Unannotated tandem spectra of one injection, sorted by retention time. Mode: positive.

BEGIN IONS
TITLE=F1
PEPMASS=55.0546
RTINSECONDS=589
55.0546 999
53.0389 358
53.0025 199
51.0234 20
END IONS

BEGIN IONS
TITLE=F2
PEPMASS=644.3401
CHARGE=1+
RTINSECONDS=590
184.0733 999
104.1069 212
644.3414 183
626.3290 48
86.0963 37
END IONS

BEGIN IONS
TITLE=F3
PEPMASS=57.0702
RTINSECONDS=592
53.0026 999
END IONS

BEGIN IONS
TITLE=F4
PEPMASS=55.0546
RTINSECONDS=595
55.0545 999
53.0389 377
53.0026 184
51.0233 19
END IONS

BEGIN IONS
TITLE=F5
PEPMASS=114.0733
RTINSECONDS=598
91.0573 999
72.9371 838
90.9476 540
73.0468 235
108.9582 145
72.0808 63
86.0712 30
79.0210 23
69.0699 22
93.0366 21
END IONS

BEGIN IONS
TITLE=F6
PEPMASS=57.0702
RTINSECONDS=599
53.0025 999
END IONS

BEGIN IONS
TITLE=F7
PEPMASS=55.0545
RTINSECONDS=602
55.0545 999
53.0389 354
53.0026 188
51.0233 21
END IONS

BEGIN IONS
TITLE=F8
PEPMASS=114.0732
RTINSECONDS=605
91.0573 999
72.9371 788
90.9476 521
73.0468 208
108.9582 147
72.0808 75
86.0714 31
71.0290 28
68.0495 25
79.0210 21
END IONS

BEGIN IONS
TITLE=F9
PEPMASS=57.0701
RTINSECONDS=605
53.0025 999
END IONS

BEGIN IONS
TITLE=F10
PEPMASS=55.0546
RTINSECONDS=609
55.0546 999
53.0389 379
53.0025 175
53.0137 26
51.0232 10
END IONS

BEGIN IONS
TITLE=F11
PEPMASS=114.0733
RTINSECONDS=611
91.0573 999
72.9371 655
90.9476 415
73.0468 221
108.9583 131
72.0808 74
86.0712 31
71.0290 28
68.0496 26
93.0366 21
END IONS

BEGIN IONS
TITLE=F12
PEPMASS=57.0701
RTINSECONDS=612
53.0026 999
END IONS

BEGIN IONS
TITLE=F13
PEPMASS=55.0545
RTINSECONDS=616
55.0545 999
53.0389 369
53.0026 181
51.0233 20
END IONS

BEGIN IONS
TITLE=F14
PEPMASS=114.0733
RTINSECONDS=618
91.0573 999
72.9371 670
90.9476 447
73.0468 217
108.9583 112
72.0808 69
86.0712 29
71.0290 25
79.0208 23
93.0365 21
END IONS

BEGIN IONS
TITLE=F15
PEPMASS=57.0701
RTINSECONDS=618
53.0025 999
END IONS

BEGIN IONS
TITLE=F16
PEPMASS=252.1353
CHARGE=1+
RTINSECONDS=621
86.0964 999
132.1021 179
252.1351 139
149.0360 55
END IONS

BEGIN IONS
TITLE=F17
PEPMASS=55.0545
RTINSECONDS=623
55.0545 999
53.0389 358
53.0025 189
51.0232 25
END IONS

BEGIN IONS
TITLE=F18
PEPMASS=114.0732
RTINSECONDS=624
91.0573 999
72.9371 622
90.9476 412
73.0468 209
108.9582 94
72.0808 55
86.0712 32
79.0209 26
93.0366 22
71.0291 21
END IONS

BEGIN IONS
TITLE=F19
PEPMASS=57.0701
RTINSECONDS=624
53.0026 999
END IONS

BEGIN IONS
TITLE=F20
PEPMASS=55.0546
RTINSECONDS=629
55.0545 999
53.0389 430
53.0025 214
51.0232 16
END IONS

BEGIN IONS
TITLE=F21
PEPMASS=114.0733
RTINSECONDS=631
91.0573 999
72.9371 625
90.9476 385
73.0468 235
108.9583 99
72.0808 70
86.0711 37
93.0365 25
71.0291 22
79.0210 20
END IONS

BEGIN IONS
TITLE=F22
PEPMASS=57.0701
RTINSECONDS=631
53.0025 999
END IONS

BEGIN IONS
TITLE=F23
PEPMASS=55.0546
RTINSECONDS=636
55.0546 999
53.0389 360
53.0025 192
51.0234 17
END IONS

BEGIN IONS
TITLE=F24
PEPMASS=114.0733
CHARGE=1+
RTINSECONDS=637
91.0573 999
72.9371 488
90.9476 323
73.0468 222
108.9583 88
72.0808 64
86.0712 36
71.0291 28
79.0211 21
END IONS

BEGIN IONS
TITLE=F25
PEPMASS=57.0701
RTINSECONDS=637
53.0026 999
END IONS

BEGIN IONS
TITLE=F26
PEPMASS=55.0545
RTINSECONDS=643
55.0545 999
53.0389 353
53.0026 185
51.0233 16
END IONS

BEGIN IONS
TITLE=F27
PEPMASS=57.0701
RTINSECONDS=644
53.0026 999
END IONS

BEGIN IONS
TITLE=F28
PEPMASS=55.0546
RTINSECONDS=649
55.0545 999
53.0389 395
53.0026 203
50.0157 13
51.0233 11
END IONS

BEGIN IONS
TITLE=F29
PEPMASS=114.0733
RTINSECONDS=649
91.0573 999
72.9371 416
90.9476 275
73.0468 233
108.9583 77
72.0808 49
86.0712 29
71.0291 27
93.0366 23
79.0210 22
END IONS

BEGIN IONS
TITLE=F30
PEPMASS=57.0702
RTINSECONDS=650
53.0026 999
END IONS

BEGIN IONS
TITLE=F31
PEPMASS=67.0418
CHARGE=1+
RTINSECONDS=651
65.0389 999
53.0025 229
53.1868 142
END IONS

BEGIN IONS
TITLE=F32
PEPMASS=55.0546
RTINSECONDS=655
55.0545 999
53.0389 366
53.0025 194
51.0231 10
END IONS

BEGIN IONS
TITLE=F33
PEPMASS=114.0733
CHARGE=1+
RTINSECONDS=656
91.0573 999
72.9371 406
90.9476 255
73.0468 226
108.9582 61
72.0808 53
71.0292 33
93.0367 25
86.0713 24
80.0344 21
END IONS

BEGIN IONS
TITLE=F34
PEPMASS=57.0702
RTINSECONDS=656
53.0026 999
END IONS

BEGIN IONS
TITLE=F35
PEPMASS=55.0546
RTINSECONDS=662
55.0545 999
53.0389 394
53.0026 193
51.0233 15
END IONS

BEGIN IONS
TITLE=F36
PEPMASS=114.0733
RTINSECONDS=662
91.0573 999
72.9371 548
90.9476 354
73.0468 229
108.9583 102
72.0808 82
71.0292 47
86.0713 35
80.0343 28
93.0368 25
END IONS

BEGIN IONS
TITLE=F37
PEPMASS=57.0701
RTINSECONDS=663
53.0026 999
END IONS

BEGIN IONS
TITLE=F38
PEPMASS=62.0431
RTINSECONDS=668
62.0432 999
59.5214 59
55.0373 32
55.7770 30
END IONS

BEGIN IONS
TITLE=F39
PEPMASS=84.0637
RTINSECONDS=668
56.0498 999
END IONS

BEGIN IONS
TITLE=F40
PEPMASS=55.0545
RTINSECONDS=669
55.0545 999
53.0389 392
53.0025 190
51.0233 20
END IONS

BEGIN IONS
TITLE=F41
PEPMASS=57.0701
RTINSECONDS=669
53.0026 999
END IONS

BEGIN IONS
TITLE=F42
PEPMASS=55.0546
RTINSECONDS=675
55.0545 999
53.0389 385
53.0025 179
51.0233 21
END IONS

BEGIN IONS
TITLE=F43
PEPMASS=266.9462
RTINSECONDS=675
186.9896 999
266.9468 115
196.0756 44
92.0816 36
220.9069 32
203.2413 31
80.9336 28
END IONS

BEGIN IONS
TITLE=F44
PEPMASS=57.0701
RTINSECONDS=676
53.0025 999
END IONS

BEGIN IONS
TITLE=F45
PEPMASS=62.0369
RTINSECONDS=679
62.0369 999
59.5214 101
58.1826 57
51.0221 46
END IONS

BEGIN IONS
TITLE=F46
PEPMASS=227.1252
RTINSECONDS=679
227.1254 999
90.9766 210
209.7608 87
145.8111 78
END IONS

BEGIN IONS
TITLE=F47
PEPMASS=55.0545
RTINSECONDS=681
55.0545 999
53.0389 366
53.0026 182
51.0233 11
51.9638 9
END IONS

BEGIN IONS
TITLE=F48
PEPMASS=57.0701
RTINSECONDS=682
53.0026 999
END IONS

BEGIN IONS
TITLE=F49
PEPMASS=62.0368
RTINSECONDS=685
62.0369 999
51.3950 62
59.5213 60
END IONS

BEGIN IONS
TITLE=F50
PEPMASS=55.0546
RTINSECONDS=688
55.0545 999
53.0389 380
53.0026 186
51.0234 17
END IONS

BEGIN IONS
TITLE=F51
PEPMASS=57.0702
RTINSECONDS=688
53.0025 999
END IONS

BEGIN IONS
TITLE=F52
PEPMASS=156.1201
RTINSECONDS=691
105.0730 999
133.1045 346
113.9638 194
114.9664 118
72.9371 117
131.9738 76
90.9476 73
132.9762 54
END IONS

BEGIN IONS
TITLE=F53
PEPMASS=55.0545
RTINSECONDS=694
55.0545 999
53.0389 367
53.0025 164
51.0232 13
END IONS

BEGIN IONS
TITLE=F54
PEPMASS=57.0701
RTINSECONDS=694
53.0025 999
END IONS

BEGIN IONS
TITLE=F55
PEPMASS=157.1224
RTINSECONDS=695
115.9641 999
133.9748 463
74.9375 277
92.9482 183
113.1072 48
106.0721 34
END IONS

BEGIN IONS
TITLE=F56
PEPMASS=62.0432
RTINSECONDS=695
62.0432 999
59.5214 61
END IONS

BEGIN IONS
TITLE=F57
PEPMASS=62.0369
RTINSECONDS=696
62.0369 999
59.5213 50
END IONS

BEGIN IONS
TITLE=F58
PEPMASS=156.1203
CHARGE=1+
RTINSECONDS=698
105.0730 999
133.1048 323
114.9659 152
92.0805 119
72.9371 117
131.9745 115
77.0416 112
113.9637 93
132.9756 84
73.9374 60
END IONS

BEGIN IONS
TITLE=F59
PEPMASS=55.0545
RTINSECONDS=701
55.0546 999
53.0390 347
53.0026 191
51.0233 21
END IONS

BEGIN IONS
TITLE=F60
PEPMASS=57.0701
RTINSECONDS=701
53.0026 999
END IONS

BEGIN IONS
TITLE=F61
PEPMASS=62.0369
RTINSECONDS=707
62.0369 999
59.5213 64
51.6422 58
57.8316 53
END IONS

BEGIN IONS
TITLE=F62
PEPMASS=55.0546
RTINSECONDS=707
55.0546 999
53.0389 400
53.0026 184
51.0233 9
50.9708 9
END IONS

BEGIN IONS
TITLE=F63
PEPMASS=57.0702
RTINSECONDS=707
53.0025 999
END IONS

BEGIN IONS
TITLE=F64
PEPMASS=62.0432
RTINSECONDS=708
62.0432 999
59.5212 34
51.3519 29
END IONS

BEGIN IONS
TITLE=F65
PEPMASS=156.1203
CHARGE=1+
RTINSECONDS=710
105.0729 999
133.1041 366
113.9634 144
72.9371 93
93.0367 75
114.9661 73
131.9744 69
129.0422 64
123.0835 56
132.9757 48
END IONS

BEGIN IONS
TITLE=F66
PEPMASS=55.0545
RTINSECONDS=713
55.0545 999
53.0389 376
53.0026 167
END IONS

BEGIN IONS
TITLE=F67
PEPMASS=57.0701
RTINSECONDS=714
53.0025 999
END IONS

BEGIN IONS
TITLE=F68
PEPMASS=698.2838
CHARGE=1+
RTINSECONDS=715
184.0733 999
104.1069 215
698.2846 129
86.0964 39
258.1103 31
END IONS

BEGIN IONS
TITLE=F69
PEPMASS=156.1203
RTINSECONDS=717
105.0731 999
133.1041 404
72.9371 114
113.9635 106
77.0419 96
114.9664 68
123.0836 68
131.9740 61
54.0598 43
66.0155 42
END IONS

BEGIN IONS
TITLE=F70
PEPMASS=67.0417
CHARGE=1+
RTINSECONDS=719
65.0388 999
53.0025 264
64.8044 181
END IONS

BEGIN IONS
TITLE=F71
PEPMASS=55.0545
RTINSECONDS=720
55.0545 999
53.0389 383
53.0026 164
51.0234 16
END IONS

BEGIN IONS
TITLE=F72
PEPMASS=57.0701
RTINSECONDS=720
53.0025 999
END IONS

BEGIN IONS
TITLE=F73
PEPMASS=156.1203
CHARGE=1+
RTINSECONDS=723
105.0730 999
133.1042 444
119.0731 88
114.9656 83
113.9637 73
90.9474 69
72.9373 59
77.0418 50
121.0684 40
112.1058 40
END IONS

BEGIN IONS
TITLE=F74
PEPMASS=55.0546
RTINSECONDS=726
55.0545 999
53.0389 410
53.0026 199
51.0233 19
END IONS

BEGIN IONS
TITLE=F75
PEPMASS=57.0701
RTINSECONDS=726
53.0026 999
END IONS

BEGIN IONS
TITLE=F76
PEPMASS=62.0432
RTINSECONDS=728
62.0432 999
59.5213 63
51.8062 36
58.3077 34
51.2065 32
57.4700 32
56.5534 28
END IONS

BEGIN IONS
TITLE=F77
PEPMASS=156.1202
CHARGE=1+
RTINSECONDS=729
105.0730 999
133.1043 307
132.9764 73
92.0807 64
93.0365 62
113.9638 56
114.9661 55
77.0416 47
72.9370 46
115.0936 42
END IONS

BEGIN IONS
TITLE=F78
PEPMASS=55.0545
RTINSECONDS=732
55.0545 999
53.0389 373
53.0026 196
51.0232 18
END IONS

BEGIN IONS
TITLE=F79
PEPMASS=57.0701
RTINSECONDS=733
53.0025 999
END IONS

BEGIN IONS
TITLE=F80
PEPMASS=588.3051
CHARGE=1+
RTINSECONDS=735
184.0733 999
104.1069 932
570.2952 336
588.3067 172
516.3074 106
86.0965 92
534.3191 77
60.0809 22
END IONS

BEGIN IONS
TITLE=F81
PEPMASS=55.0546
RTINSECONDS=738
55.0546 999
53.0389 387
53.0026 195
51.0233 21
END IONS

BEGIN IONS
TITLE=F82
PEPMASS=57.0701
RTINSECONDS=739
53.0025 999
END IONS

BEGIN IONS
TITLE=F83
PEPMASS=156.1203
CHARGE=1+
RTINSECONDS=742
105.0731 999
133.1042 383
77.0418 128
128.0078 92
72.9371 87
114.9655 75
93.0364 61
113.9636 39
123.0835 38
91.9480 34
END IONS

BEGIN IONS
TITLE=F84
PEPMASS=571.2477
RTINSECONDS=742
184.0733 999
185.0769 235
528.2048 175
571.2471 47
104.1071 29
86.0964 27
553.3361 21
END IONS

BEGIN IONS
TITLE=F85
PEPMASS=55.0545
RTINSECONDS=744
55.0545 999
53.0389 411
53.0025 160
51.0233 19
END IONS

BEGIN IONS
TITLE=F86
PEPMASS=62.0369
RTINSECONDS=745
62.0369 999
53.5867 61
52.7589 54
58.9154 51
END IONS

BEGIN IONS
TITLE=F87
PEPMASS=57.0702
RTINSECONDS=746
53.0025 999
END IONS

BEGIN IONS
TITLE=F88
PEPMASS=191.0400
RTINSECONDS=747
191.0400 999
154.0742 834
153.0664 337
144.0705 108
167.9769 37
145.1012 37
169.0610 29
177.8254 28
128.0610 27
82.9563 27
END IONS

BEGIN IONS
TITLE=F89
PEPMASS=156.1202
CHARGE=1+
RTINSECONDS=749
105.0730 999
133.1044 338
114.1276 322
77.0417 104
113.9637 70
93.0367 66
90.9477 54
55.0546 49
132.9772 47
72.9369 45
END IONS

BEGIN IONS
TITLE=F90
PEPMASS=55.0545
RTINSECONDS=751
55.0545 999
53.0389 378
53.0025 179
51.0232 24
END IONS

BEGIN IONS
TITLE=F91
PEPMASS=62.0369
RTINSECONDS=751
62.0369 999
59.5212 63
50.3117 41
END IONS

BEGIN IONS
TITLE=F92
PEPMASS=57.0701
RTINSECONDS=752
53.0026 999
END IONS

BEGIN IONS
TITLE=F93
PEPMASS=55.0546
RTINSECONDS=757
55.0546 999
53.0389 360
53.0025 211
51.0234 14
END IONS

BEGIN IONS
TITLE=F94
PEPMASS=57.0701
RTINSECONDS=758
53.0025 999
END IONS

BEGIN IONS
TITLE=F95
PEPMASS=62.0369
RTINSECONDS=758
62.0369 999
59.5214 67
END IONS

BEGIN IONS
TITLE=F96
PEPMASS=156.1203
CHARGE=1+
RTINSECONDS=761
105.0730 999
133.1042 390
77.0417 107
123.0838 70
113.9636 66
72.9371 53
93.0368 52
114.9648 49
132.9755 38
121.0677 33
END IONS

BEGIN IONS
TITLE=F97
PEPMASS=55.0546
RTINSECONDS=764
55.0545 999
53.0389 368
53.0026 174
51.0233 8
END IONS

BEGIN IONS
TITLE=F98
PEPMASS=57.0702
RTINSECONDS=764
53.0026 999
END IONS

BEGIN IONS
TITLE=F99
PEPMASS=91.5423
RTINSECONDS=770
52.0185 999
65.0262 98
50.0155 65
65.0387 48
66.0215 34
56.9650 27
END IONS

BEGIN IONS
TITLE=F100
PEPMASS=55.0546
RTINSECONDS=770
55.0545 999
53.0389 377
53.0026 191
51.0233 18
END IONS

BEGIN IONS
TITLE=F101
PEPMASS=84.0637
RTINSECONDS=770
56.0497 999
74.9215 168
END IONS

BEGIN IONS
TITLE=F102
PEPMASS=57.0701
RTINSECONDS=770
53.0026 999
END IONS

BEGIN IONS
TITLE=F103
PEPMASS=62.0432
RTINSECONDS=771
62.0432 999
59.8627 30
59.8353 28
59.1840 27
END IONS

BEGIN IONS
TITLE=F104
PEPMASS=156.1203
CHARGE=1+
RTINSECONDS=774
105.0731 999
133.1043 408
77.0417 110
114.9660 65
121.0679 60
90.9475 60
123.0837 59
113.9638 50
72.9373 48
132.9767 46
END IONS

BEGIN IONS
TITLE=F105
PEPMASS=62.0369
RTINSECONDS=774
62.0369 999
59.5212 91
END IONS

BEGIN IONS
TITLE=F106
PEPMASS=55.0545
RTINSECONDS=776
55.0545 999
53.0389 407
53.0025 205
51.0233 15
END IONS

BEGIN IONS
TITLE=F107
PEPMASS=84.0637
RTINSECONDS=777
56.0498 999
54.0717 154
END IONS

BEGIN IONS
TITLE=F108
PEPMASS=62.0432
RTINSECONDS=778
62.0432 999
62.0369 701
END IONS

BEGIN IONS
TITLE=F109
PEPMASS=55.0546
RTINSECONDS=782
55.0546 999
53.0389 401
53.0026 178
53.0139 24
51.0234 18
END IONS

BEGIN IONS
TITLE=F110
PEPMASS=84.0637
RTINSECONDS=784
56.0498 999
63.9918 173
END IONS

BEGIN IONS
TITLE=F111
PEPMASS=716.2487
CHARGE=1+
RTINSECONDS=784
184.0733 999
104.1069 173
716.2484 119
86.0965 42
END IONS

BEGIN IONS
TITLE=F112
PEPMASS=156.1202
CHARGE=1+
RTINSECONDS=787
105.0730 999
133.1043 360
113.9637 114
77.0419 100
114.9650 85
132.9761 84
90.9477 80
72.9371 65
96.0890 60
131.9741 54
END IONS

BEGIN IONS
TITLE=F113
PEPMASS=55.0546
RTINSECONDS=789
55.0546 999
53.0389 351
53.0025 181
51.0233 12
END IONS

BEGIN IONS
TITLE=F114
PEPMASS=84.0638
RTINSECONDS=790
56.0498 999
57.6059 226
50.3795 195
END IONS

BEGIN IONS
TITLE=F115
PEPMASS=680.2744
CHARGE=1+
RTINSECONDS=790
184.0733 999
104.1069 270
680.2759 151
86.0962 41
662.2604 33
258.1095 29
END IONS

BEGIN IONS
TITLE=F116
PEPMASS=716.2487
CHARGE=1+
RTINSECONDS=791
184.0733 999
104.1070 238
716.2502 121
86.0964 44
258.1093 26
END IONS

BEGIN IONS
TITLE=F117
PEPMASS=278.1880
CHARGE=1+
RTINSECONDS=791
219.1146 999
278.1890 639
127.1120 43
219.1363 33
57.0701 32
184.0740 23
END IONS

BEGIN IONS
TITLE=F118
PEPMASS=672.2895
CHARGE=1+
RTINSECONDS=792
184.0733 999
104.1070 148
672.2897 121
86.0963 42
END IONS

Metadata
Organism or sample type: Homo sapiens
Preparation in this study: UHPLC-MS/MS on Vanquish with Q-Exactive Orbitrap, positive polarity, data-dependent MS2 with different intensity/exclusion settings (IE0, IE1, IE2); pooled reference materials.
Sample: method: LC-MS/MS positive, data-dependent MS2 setting IE1; material: serum (reference material SRM 971)
Title: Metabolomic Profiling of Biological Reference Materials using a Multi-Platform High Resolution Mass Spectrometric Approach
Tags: Metabolomics, Biofluid
